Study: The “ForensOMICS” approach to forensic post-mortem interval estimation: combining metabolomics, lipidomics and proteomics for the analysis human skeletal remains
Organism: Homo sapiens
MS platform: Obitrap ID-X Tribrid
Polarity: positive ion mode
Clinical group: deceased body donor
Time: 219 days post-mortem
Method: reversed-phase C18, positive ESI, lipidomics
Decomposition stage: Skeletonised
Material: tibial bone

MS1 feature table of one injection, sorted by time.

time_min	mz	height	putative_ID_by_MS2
2.99	519.490	1.8e6
3.00	628.196	4.3e6
3.01	681.496	1.3e7
3.01	788.611	1.5e6
3.04	681.998	9.5e6
3.07	1128.667	3.4e6	valinomycin, C54H90N6O18 [M+NH4]+
3.08	659.483	1.4e7
3.08	824.554	2.4e6
3.08	744.585	1.6e6
3.09	431.386	1.2e6
3.12	637.470	1.6e7
3.12	615.457	1.5e7
3.12	545.506	1.5e7
3.12	700.559	1.4e6
3.18	682.550	1.1e6
3.19	593.444	8.4e6
3.19	1168.852	1.6e6
3.22	963.597	1.8e6
3.23	1124.826	1.9e6
3.24	571.430	6.6e6
3.24	1008.655	1.1e6
3.27	533.506	7.1e6
3.27	549.417	6.0e6
3.27	708.565	1.4e6
3.28	1080.800	2.1e6
3.31	696.565	3.9e6
3.31	651.508	1.8e6
3.32	527.404	4.8e6
3.33	1036.774	2.7e6
3.39	694.550	1.4e6
3.42	722.581	5.7e6
3.42	710.581	4.1e6
3.42	505.392	3.8e6
3.42	948.722	3.1e6
3.42	992.748	3.0e6
3.42	559.521	2.6e6
3.42	677.523	2.2e6
3.42	665.523	1.4e6	C37H69N4O6+
3.42	496.423	1.1e6
3.42	422.386	1.1e6
3.43	483.378	2.1e6
3.50	904.695	2.5e6
3.53	702.216	5.6e6
3.53	730.247	4.6e6
3.53	736.597	4.3e6
3.54	691.539	1.9e6
3.54	708.565	1.4e6
3.61	446.365	1.7e6	C28H48NO3+
3.63	860.669	2.0e6
3.66	816.643	2.2e6	C42H90NO13+
3.66	710.581	1.1e6
3.71	934.642	1.4e6
3.74	772.616	1.7e6	C40H86NO12+
3.75	962.674	1.8e6
3.76	1013.631	1.2e6
3.80	991.649	1.3e6
3.81	371.317	1.4e6
3.81	416.375	1.3e6
3.83	728.590	1.1e6
3.87	592.462	4.4e6	C32H66NO6S+
3.88	710.581	6.1e6
3.88	665.523	3.6e6
3.88	682.550	2.2e6
3.88	1039.648	1.2e6
3.88	510.372	1.1e6	C29H52NO4P [M+H]+
3.92	684.563	1.3e6
3.92	1027.647	1.1e6
3.94	736.597	1.9e6
3.95	1036.687	3.6e6
3.95	1013.611	2.6e6
3.95	991.629	2.5e6
3.98	1062.704	1.3e6
3.99	561.537	3.5e6
4.01	534.372	3.0e6
4.01	489.315	1.1e6	C29H46O4P+
4.07	724.597	2.3e7
4.07	696.565	6.1e6	C38H74N5O6+
4.07	701.521	1.4e6
4.08	679.539	9.7e6
4.08	752.624	1.1e6
4.14	576.467	1.3e6
4.15	750.612	5.2e6
4.15	722.581	1.9e6
4.15	705.555	1.7e6
4.16	977.704	1.1e6
4.22	620.494	4.0e6	C34H70NO6S+
4.22	991.629	1.1e6
4.27	738.612	1.5e7
4.27	693.554	6.0e6	C39H73N4O6+
4.27	776.234	4.7e6
4.27	710.581	4.7e6
4.27	804.265	2.8e6
4.32	764.628	1.2e7
4.32	736.597	4.3e6
4.32	719.570	3.6e6
4.37	622.542	1.6e6
4.64	422.386	1.3e6
4.64	378.360	1.2e6
4.64	466.412	1.1e6
4.64	452.396	1.1e6
4.66	638.473	1.3e6
4.73	474.432	1.1e6
4.77	1041.663	1.2e6
4.80	548.505	1.4e6
4.95	1033.697	1.2e6
4.95	764.628	1.2e6
5.07	422.386	1.8e6
5.07	466.412	1.7e6
5.07	452.396	1.6e6
5.07	510.438	1.6e6
5.07	408.370	1.3e6
5.17	778.644	5.4e6
5.17	752.627	1.9e6
5.17	750.612	1.8e6
5.18	733.586	1.4e6
5.24	850.253	3.8e6
5.24	878.284	3.1e6
5.28	675.545	1.1e6	C37H75N2O6P [M+H]+
5.39	766.642	2.8e6
5.42	764.628	2.9e6
5.43	792.659	7.5e6
5.43	747.602	2.0e6
5.43	686.184	1.3e6
5.53	429.374	1.6e6	C29H49O2+
5.57	431.354	3.8e7	C28H47O3+
5.57	476.412	8.1e6
5.57	453.336	1.4e6	C28H46NaO3+
5.57	504.443	1.1e6	C32H58NO3+
5.67	393.317	4.2e6
5.79	689.494	3.4e6
5.79	645.969	2.3e6
5.79	813.575	2.3e6
5.79	755.534	2.0e6
5.79	734.022	1.8e6
5.79	748.539	1.7e6
5.79	638.473	1.6e6
5.79	662.478	1.6e6
5.79	777.546	1.4e6
5.79	770.552	1.4e6
5.79	419.354	1.1e6
5.86	747.536	4.5e6
5.86	681.998	4.3e6
5.86	659.985	4.2e6
5.86	645.468	3.3e6
5.86	770.051	2.9e6
5.86	667.983	2.7e6
5.86	792.064	2.5e6
5.86	689.996	2.5e6
5.86	579.428	2.4e6
5.86	571.932	2.2e6
5.86	623.956	2.0e6
5.86	689.561	1.5e6
5.86	535.402	1.5e6
5.86	422.386	1.4e6
5.86	378.360	1.3e6
5.86	513.389	1.2e6
5.86	799.560	1.2e6
5.86	858.103	1.1e6
5.86	533.720	1.1e6
5.97	835.588	1.6e6
6.00	538.521	1.3e6	C34H68NO3+
6.07	702.538	3.3e6
6.07	615.959	3.2e6
6.07	711.507	2.7e6
6.07	726.526	1.8e6
6.07	857.601	1.6e6
6.07	792.659	1.6e6
6.07	836.090	1.5e6
6.07	719.572	1.4e6
6.07	466.412	1.2e6
6.07	904.695	1.2e6
6.07	1036.773	1.1e6
6.07	879.613	1.1e6
6.21	924.272	5.5e6
6.21	952.303	3.5e6
6.21	546.490	1.9e6	C35H64NO3+
6.21	557.917	1.1e6
6.25	588.512	7.8e6
6.29	806.675	6.7e6
6.29	761.617	1.5e6
6.30	778.644	2.6e6
6.31	807.678	3.5e6
6.31	780.657	1.1e6
6.33	447.385	2.5e6	C29H51O3+
6.33	728.569	1.5e6
6.36	791.562	2.8e6
6.36	527.404	2.1e6
6.36	778.048	1.3e6
6.36	834.617	1.1e6
6.37	896.633	2.0e6
6.37	655.528	1.1e6	C37H71N2O7+
6.41	722.595	1.3e6
6.42	703.577	2.5e7
6.46	549.418	2.8e6
6.46	760.203	1.9e6
6.47	579.930	1.3e6
6.52	820.690	1.4e7
6.52	792.659	5.6e6
6.52	775.633	3.2e6
6.52	758.571	1.7e6	PC 34:2, C42H80NO8P [M+H]+
6.52	797.615	1.1e6
6.56	724.508	1.6e6
6.57	1194.820	9.6e6
6.57	625.553	1.2e6
6.76	510.490	1.3e6	Cer 32:1;O2, C32H63NO3 [M+H]+
6.78	726.025	3.6e6
6.78	549.919	1.6e6
6.79	704.011	3.9e6
6.79	690.507	2.7e6
6.79	593.945	2.6e6
6.79	746.565	2.3e6
6.79	505.392	1.3e6
6.81	705.593	2.2e6	C39H82N2O6P+
6.85	631.498	1.5e6
6.85	652.451	1.1e6
6.86	716.523	2.0e6
6.86	910.648	1.8e6
6.86	646.471	1.1e6
6.89	707.572	1.7e6	C38H79N2O7P [M+H]+
6.89	625.553	1.5e6	C37H73N2O5+
6.94	536.167	2.3e6
6.95	429.374	1.8e6	C29H49O2+
6.95	546.432	1.1e6
6.97	717.592	1.4e6	SM 35:1;O2, C40H81N2O6P [M+H]+
6.99	710.595	4.1e6
7.00	998.291	4.3e6
7.00	1026.321	2.6e6
7.05	736.611	1.6e6
7.08	381.328	1.2e6
7.14	658.600	2.9e6
7.15	790.591	1.5e6
7.17	429.374	1.9e6	C29H49O2+
7.17	546.432	1.8e6	C37H56NO2+
7.18	568.495	1.8e6	C34H66NO5+
7.25	662.503	2.5e6
7.25	724.611	2.1e6
7.28	524.505	1.2e6	C33H65NO3 [M+H]+
7.29	834.222	1.6e6
7.40	756.035	1.5e6
7.40	992.748	1.1e6
7.42	786.603	1.2e7	C44H85NO8P+
7.42	704.520	2.7e6
7.43	760.587	1.1e7	PC 34:1, C42H82NO8P [M+H]+
7.45	731.608	3.7e6	SM 36:1;O2, C41H83N2O6P [M+H]+
7.64	721.648	2.1e6
7.65	1073.311	4.8e6
7.65	1072.310	4.1e6
7.65	1100.340	3.0e6
7.65	692.524	1.1e6	PE 32:0, C37H74NO8P [M+H]+
7.67	691.577	3.9e6
7.67	676.518	1.1e6
7.68	709.611	3.3e6
7.69	744.556	2.6e6
7.70	718.540	3.1e6
7.71	638.610	2.0e6	C40H80NO4+
7.72	774.603	1.4e6
7.73	538.521	1.7e7	Cer 34:1;O2, C34H67NO3 [M+H]+
7.73	520.511	1.0e7	C34H66NO2+
7.73	560.503	4.0e6
7.76	610.186	3.2e6
7.78	594.511	3.0e6
7.78	566.479	1.2e6	C34H64NO5+
7.80	786.603	1.8e6	PC 36:2, C44H84NO8P [M+H]+
7.85	564.537	1.7e6	Cer 36:2;O2, C36H69NO3 [M+H]+
7.88	738.627	2.9e6
7.90	584.563	1.1e6	C36H73NO4 [M+H]+
7.92	685.437	9.7e6
7.93	773.540	2.8e6
7.93	732.552	1.8e6
7.93	706.498	1.2e6
7.93	721.509	1.1e6
7.94	663.456	2.1e8
7.94	680.482	1.5e8
7.94	736.545	6.4e6
7.96	708.514	1.4e8
7.96	722.529	2.0e6
7.96	731.493	1.1e6
7.96	707.495	1.9e6
7.98	687.444	1.4e6
8.00	751.556	1.5e6
8.00	774.603	5.2e6
8.00	908.240	1.1e6
8.01	800.619	9.6e6	C45H86NO8P [M+H]+
8.04	686.631	5.9e6
8.04	641.574	1.4e6
8.06	540.537	2.3e6
8.16	885.555	1.1e6
8.17	552.537	1.3e6	Cer 35:1;O2, C35H69NO3 [M+H]+
8.19	1175.360	1.7e6
8.20	1146.329	3.1e6
8.20	1174.360	1.3e6
8.24	540.537	4.5e6
8.24	550.631	3.7e6
8.25	788.619	3.0e6	PC 36:1, C44H86NO8P [M+H]+
8.30	759.640	1.8e6	SM 38:1;O2, C43H87N2O6P [M+H]+
8.32	811.671	2.0e6	C47H91N2O6P [M+H]+
8.32	566.552	1.5e6
8.35	812.674	1.3e6
8.36	684.205	4.2e6
8.36	785.655	1.4e6	SM 40:2;O2, C45H89N2O6P [M+H]+
8.37	690.533	1.1e6
8.41	505.511	1.7e6
8.50	489.516	1.8e6
8.52	666.642	1.2e6
8.56	814.634	2.8e7	C46H88NO8P [M+H]+
8.56	542.401	1.1e6
8.58	566.552	6.1e6	Cer 36:1;O2, C36H71NO3 [M+H]+
8.58	548.542	2.7e6	C36H70NO2+
8.58	588.534	1.4e6
8.60	568.567	2.0e6
8.61	799.671	1.5e6	SM 41:2;O2, C46H91N2O6P [M+H]+
8.63	704.549	1.2e6
8.72	756.667	3.1e6
8.76	802.634	1.8e6	PC 37:1, C45H88NO8P [M+H]+
8.78	672.616	1.2e6
8.79	714.663	3.9e6
8.79	786.603	1.6e6	C44H85NO8P+
8.79	777.546	1.6e6
8.79	378.360	1.1e6
8.87	724.491	3.9e6
8.87	679.433	2.5e6
8.90	610.579	1.2e6
8.94	846.696	1.2e6
8.96	813.687	8.4e6	SM 42:2;O2, C47H93N2O6P [M+H]+
8.99	758.224	3.5e6
9.01	787.671	7.0e6
9.01	568.568	1.1e6	C36H74NO3+
9.07	662.589	1.2e6
9.11	686.632	1.9e6
9.11	860.712	1.3e6
9.15	548.506	4.2e6
9.19	727.626	2.3e6
9.19	810.684	2.1e6	HexCer 42:2;O2, C48H91NO8 [M+H]+
9.20	479.532	2.0e6
9.23	533.542	4.6e6	C35H69N2O+
9.23	377.323	1.8e6
9.23	728.658	1.3e6
9.24	784.668	1.3e6	HexCer 40:1;O2, C46H89NO8 [M+H]+
9.28	517.547	5.9e6
9.28	620.599	1.4e6
9.29	741.641	4.1e6	C48H85O5+
9.29	723.631	1.5e6
9.29	786.699	1.4e6
9.31	594.584	3.2e6
9.31	576.573	1.1e6
9.32	656.621	9.1e6
9.32	646.615	2.4e6	C42H80NO3+
9.32	727.626	2.2e6
9.36	801.686	2.2e6
9.44	700.647	1.5e7
9.44	722.629	1.6e6
9.46	728.629	1.1e6
9.47	534.505	1.7e6
9.47	794.688	1.4e6
9.48	832.242	3.3e6
9.52	871.575	5.2e6
9.57	640.626	1.4e6
9.61	634.615	1.6e6
9.62	815.702	8.4e6	SM 42:1;O2, C47H95N2O6P [M+H]+
9.62	670.636	7.7e6	C41H83NO5 [M+H]+
9.62	741.642	2.4e6	C48H85O5+
9.62	682.636	1.4e6	C42H83NO5 [M+H]+
9.62	723.631	1.2e6
9.62	608.600	1.1e6	Cer 39:1;O2, C39H77NO3 [M+H]+
9.69	828.694	2.8e6	C48H93NO9 [M+H]+
9.70	535.508	1.5e6
9.74	714.663	1.7e6
9.74	744.594	1.7e6
9.74	1080.803	1.1e6
9.78	908.770	1.6e6
9.83	812.700	1.7e6	HexCer 42:1;O2, C48H93NO8 [M+H]+
9.86	772.625	5.0e6
9.86	744.595	4.5e6
9.86	726.642	1.3e6
9.87	648.631	1.3e7	C42H82NO3+
9.87	560.521	1.9e6
9.87	632.634	1.1e6
9.88	630.620	3.5e6
9.88	670.613	2.0e6	C42H81NNaO3+
9.90	906.261	2.2e6
9.90	743.566	2.1e6
9.90	507.563	1.1e6
9.91	561.573	2.7e6
9.91	727.626	2.2e6
9.91	907.262	2.1e6
9.91	772.683	1.5e6
9.94	622.615	8.8e6	Cer 40:1;O2, C40H79NO3 [M+H]+
9.94	706.634	2.9e6
9.94	644.597	1.2e6
9.95	684.652	3.9e7
9.95	604.604	2.7e6
9.95	545.578	3.3e6
9.99	647.461	9.1e7
10.01	728.678	2.6e6
10.04	729.681	1.2e6
10.06	560.520	4.0e6
10.08	647.485	2.0e6
10.08	561.524	1.8e6
10.08	741.641	1.4e6	C48H85O5+
10.14	624.631	1.1e6	Cer 40:0;O2, C40H81NO3 [M+H]+
